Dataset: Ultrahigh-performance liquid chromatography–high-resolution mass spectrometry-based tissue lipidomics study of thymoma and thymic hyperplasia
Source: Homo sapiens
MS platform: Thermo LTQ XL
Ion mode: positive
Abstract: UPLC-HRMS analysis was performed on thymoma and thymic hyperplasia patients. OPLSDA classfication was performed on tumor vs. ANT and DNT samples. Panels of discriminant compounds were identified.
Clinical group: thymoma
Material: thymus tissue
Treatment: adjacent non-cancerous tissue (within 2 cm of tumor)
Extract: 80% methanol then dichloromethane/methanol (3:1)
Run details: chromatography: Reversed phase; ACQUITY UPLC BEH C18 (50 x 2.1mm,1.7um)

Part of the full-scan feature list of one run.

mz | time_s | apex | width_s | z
384.306 | 37 | 4.8e4 | 4 | -
254.212 | 37 | 3.2e4 | 5 | -
318.329 | 37 | 1.8e4 | 7 | -
260.258 | 37 | 1.7e4 | 7 | -
454.176 | 37 | 1.6e4 | 7 | -
489.308 | 37 | 1.5e4 | 6 | -
340.281 | 37 | 1.4e4 | 6 | -
704.469 | 37 | 1.3e4 | 6 | -
119.082 | 37 | 8.0e3 | 6 | -
283.741 | 38 | 3.8e4 | 9 | -
286.143 | 38 | 2.9e4 | 4 | -
476.274 | 38 | 2.8e4 | 6 | -
108.060 | 38 | 2.8e4 | 6 | -
242.211 | 38 | 2.3e4 | 7 | -
198.726 | 38 | 2.0e4 | 5 | -
794.884 | 38 | 2.0e4 | 9 | -
450.376 | 38 | 2.0e4 | 3 | -
710.456 | 38 | 1.9e4 | 5 | -
319.309 | 38 | 1.8e4 | 8 | -
429.372 | 38 | 1.8e4 | 6 | -
848.460 | 38 | 1.8e4 | 5 | -
228.191 | 38 | 1.6e4 | 5 | -
256.252 | 38 | 1.4e4 | 9 | -
267.243 | 38 | 1.3e4 | 5 | -
492.269 | 38 | 1.2e4 | 7 | -
135.077 | 38 | 1.1e4 | 5 | -
196.755 | 38 | 9.6e3 | 11 | -
382.294 | 38 | 8.1e3 | 15 | -
524.481 | 38 | 7.1e3 | 10 | -
519.312 | 38 | 6.7e3 | 7 | -
192.138 | 39 | 7.2e4 | 5 | -
851.394 | 39 | 5.6e4 | 6 | 1
244.263 | 39 | 5.2e4 | 5 | -
198.722 | 39 | 4.0e4 | 9 | -
478.319 | 39 | 3.5e4 | 6 | 1
273.493 | 39 | 3.4e4 | 4 | -
275.291 | 39 | 2.2e4 | 5 | -
536.332 | 39 | 1.7e4 | 9 | -
433.210 | 39 | 1.4e4 | 4 | -
291.242 | 39 | 1.4e4 | 6 | -
115.068 | 39 | 1.4e4 | 8 | -
534.278 | 39 | 1.2e4 | 8 | -
256.259 | 39 | 9.9e3 | 7 | -
476.317 | 39 | 9.0e3 | 6 | -
196.841 | 39 | 7.9e3 | 6 | -
502.277 | 39 | 7.2e3 | 7 | -
227.212 | 39 | 6.5e3 | 8 | -
198.641 | 39 | 6.3e3 | 5 | -
198.805 | 39 | 6.1e3 | 4 | -
432.221 | 40 | 7.7e4 | 7 | 1
256.227 | 40 | 7.2e4 | 5 | -
275.268 | 40 | 4.4e4 | 4 | -
555.523 | 40 | 3.3e4 | 4 | -
432.262 | 40 | 3.3e4 | 8 | 1
518.284 | 40 | 2.7e4 | 8 | 1
415.197 | 40 | 2.7e4 | 6 | -
733.518 | 40 | 1.9e4 | 5 | -
354.226 | 40 | 1.8e4 | 4 | -
415.220 | 40 | 1.7e4 | 6 | -
198.714 | 40 | 1.5e4 | 8 | -
494.286 | 40 | 9.6e3 | 9 | -
147.112 | 40 | 9.2e3 | 15 | -
135.080 | 40 | 8.8e3 | 4 | -
196.915 | 40 | 7.7e3 | 13 | -
528.308 | 40 | 6.7e3 | 6 | -
274.774 | 40 | 5.9e3 | 5 | -
397.200 | 40 | 5.8e3 | 6 | -
274.292 | 41 | 6.2e4 | 7 | -
483.246 | 41 | 4.1e4 | 8 | -
275.283 | 41 | 3.1e4 | 8 | -
318.323 | 41 | 2.3e4 | 7 | -
304.299 | 41 | 2.1e4 | 5 | -
214.253 | 41 | 1.2e4 | 4 | -
158.153 | 41 | 9.4e3 | 6 | -
486.285 | 41 | 7.5e3 | 6 | -
288.289 | 42 | 6.6e4 | 5 | 1
316.284 | 42 | 5.5e4 | 5 | -
494.381 | 42 | 2.8e4 | 5 | 1
384.310 | 42 | 1.8e4 | 16 | -
416.221 | 42 | 1.8e4 | 9 | -
268.227 | 42 | 1.6e4 | 7 | -
463.274 | 42 | 1.0e4 | 9 | -
113.107 | 42 | 9.6e3 | 10 | -
686.458 | 43 | 2.9e4 | 4 | -
170.066 | 43 | 2.0e4 | 13 | -
343.294 | 43 | 1.9e4 | 4 | -
760.531 | 43 | 1.5e4 | 6 | 1
439.189 | 43 | 1.1e4 | 5 | -
100.111 | 43 | 1.1e4 | 7 | -
103.130 | 43 | 9.7e3 | 12 | -
417.216 | 43 | 9.6e3 | 4 | -
212.149 | 43 | 8.3e3 | 10 | -
431.382 | 43 | 7.2e3 | 8 | -
716.506 | 44 | 4.2e4 | 6 | 1
434.381 | 44 | 3.6e4 | 5 | 1
386.325 | 44 | 2.4e4 | 7 | -
646.148 | 44 | 1.7e4 | 10 | -
263.241 | 44 | 1.4e4 | 9 | -
324.273 | 44 | 1.1e4 | 5 | -
364.283 | 44 | 8.6e3 | 8 | -
388.340 | 44 | 7.4e3 | 9 | -
330.299 | 44 | 4.5e3 | 9 | -
614.178 | 45 | 7.4e4 | 6 | -
322.237 | 45 | 7.4e4 | 5 | -
220.112 | 45 | 7.1e4 | 5 | -
280.248 | 45 | 4.4e4 | 5 | -
196.831 | 45 | 2.4e4 | 5 | -
707.236 | 45 | 1.5e4 | 5 | -
684.161 | 45 | 1.2e4 | 5 | -
278.247 | 45 | 8.1e3 | 7 | -
288.253 | 45 | 8.1e3 | 6 | -
709.287 | 45 | 5.8e3 | 5 | -
676.231 | 46 | 5.4e4 | 6 | 1
631.160 | 46 | 2.2e4 | 6 | -
442.315 | 46 | 1.1e4 | 7 | -
397.257 | 46 | 1.0e4 | 4 | -
238.180 | 46 | 9.0e3 | 5 | -
182.985 | 46 | 9.0e3 | 10 | -
273.254 | 46 | 6.2e4 | 6 | -
632.168 | 46 | 3.9e4 | 7 | 1
411.356 | 46 | 3.8e4 | 8 | 1
346.341 | 46 | 3.4e4 | 6 | -
346.319 | 46 | 2.9e4 | 6 | -
518.321 | 46 | 2.6e4 | 6 | 1
328.356 | 46 | 2.5e4 | 5 | -
672.479 | 46 | 1.9e4 | 4 | -
706.205 | 46 | 1.8e4 | 10 | 1
280.263 | 46 | 1.7e4 | 9 | -
664.461 | 46 | 1.3e4 | 5 | -
303.299 | 46 | 1.3e4 | 5 | -
708.485 | 46 | 1.2e4 | 5 | -
635.156 | 46 | 1.2e4 | 12 | -
636.164 | 46 | 1.2e4 | 8 | -
616.149 | 46 | 1.2e4 | 5 | -
620.433 | 46 | 1.1e4 | 5 | -
328.321 | 46 | 1.1e4 | 7 | -
617.163 | 46 | 1.1e4 | 6 | -
272.294 | 46 | 1.0e4 | 5 | -
296.716 | 46 | 8.6e3 | 5 | -
286.237 | 46 | 8.0e3 | 6 | -
277.180 | 46 | 7.6e3 | 4 | -
649.172 | 46 | 7.1e3 | 6 | -
388.280 | 46 | 7.1e3 | 5 | -
136.061 | 46 | 7.0e3 | 13 | -
275.212 | 46 | 4.9e3 | 8 | -
522.413 | 47 | 5.8e4 | 5 | 1
678.210 | 47 | 4.2e4 | 9 | 1
488.356 | 47 | 3.7e4 | 5 | -
302.322 | 47 | 3.2e4 | 5 | -
664.158 | 47 | 3.0e4 | 10 | 1
576.407 | 47 | 2.0e4 | 5 | -
532.382 | 47 | 2.0e4 | 5 | -
348.289 | 47 | 2.0e4 | 5 | -
205.085 | 47 | 1.6e4 | 5 | -
344.315 | 47 | 1.4e4 | 6 | -
314.269 | 47 | 1.4e4 | 4 | -
257.222 | 47 | 1.1e4 | 7 | -
528.409 | 47 | 8.9e3 | 5 | -
151.096 | 47 | 7.9e3 | 8 | -
692.152 | 47 | 7.7e3 | 5 | -
311.013 | 47 | 6.6e3 | 8 | -
341.316 | 48 | 7.2e4 | 5 | 1
316.321 | 48 | 6.2e4 | 5 | -
324.216 | 48 | 5.1e4 | 5 | -
332.294 | 48 | 4.8e4 | 4 | 1
444.330 | 48 | 4.8e4 | 5 | 1
446.252 | 48 | 3.8e4 | 4 | -
418.221 | 48 | 3.4e4 | 5 | -
568.337 | 48 | 3.4e4 | 5 | 1
375.357 | 48 | 3.1e4 | 5 | -
468.307 | 48 | 3.0e4 | 5 | -
395.362 | 48 | 2.5e4 | 5 | -
799.326 | 48 | 2.2e4 | 5 | 1
358.331 | 48 | 1.9e4 | 5 | -
322.274 | 48 | 1.7e4 | 6 | -
360.346 | 48 | 1.2e4 | 5 | -
166.086 | 48 | 9.2e3 | 11 | -
592.370 | 48 | 7.1e3 | 4 | -
484.382 | 48 | 7.0e3 | 5 | -
372.346 | 49 | 7.7e4 | 5 | 1
284.295 | 49 | 4.3e4 | 5 | -
389.110 | 49 | 3.4e4 | 5 | -
270.243 | 49 | 2.7e4 | 5 | -
396.273 | 49 | 2.0e4 | 6 | -
417.403 | 49 | 2.0e4 | 5 | -
392.313 | 49 | 1.9e4 | 5 | -
398.361 | 49 | 1.9e4 | 5 | -
406.137 | 49 | 1.7e4 | 4 | -
429.368 | 49 | 1.7e4 | 9 | -
400.167 | 49 | 1.6e4 | 4 | -
369.347 | 49 | 1.4e4 | 5 | -
428.335 | 49 | 1.1e4 | 5 | -
722.503 | 49 | 9.5e3 | 5 | -
766.527 | 49 | 4.8e3 | 5 | -
200.164 | 49 | 4.3e3 | 6 | -
154.571 | 49 | 3.9e3 | 7 | -
494.323 | 50 | 7.5e4 | 5 | 1
298.274 | 50 | 5.5e4 | 6 | -
452.276 | 50 | 4.0e4 | 5 | 1
356.279 | 50 | 3.5e4 | 5 | 1
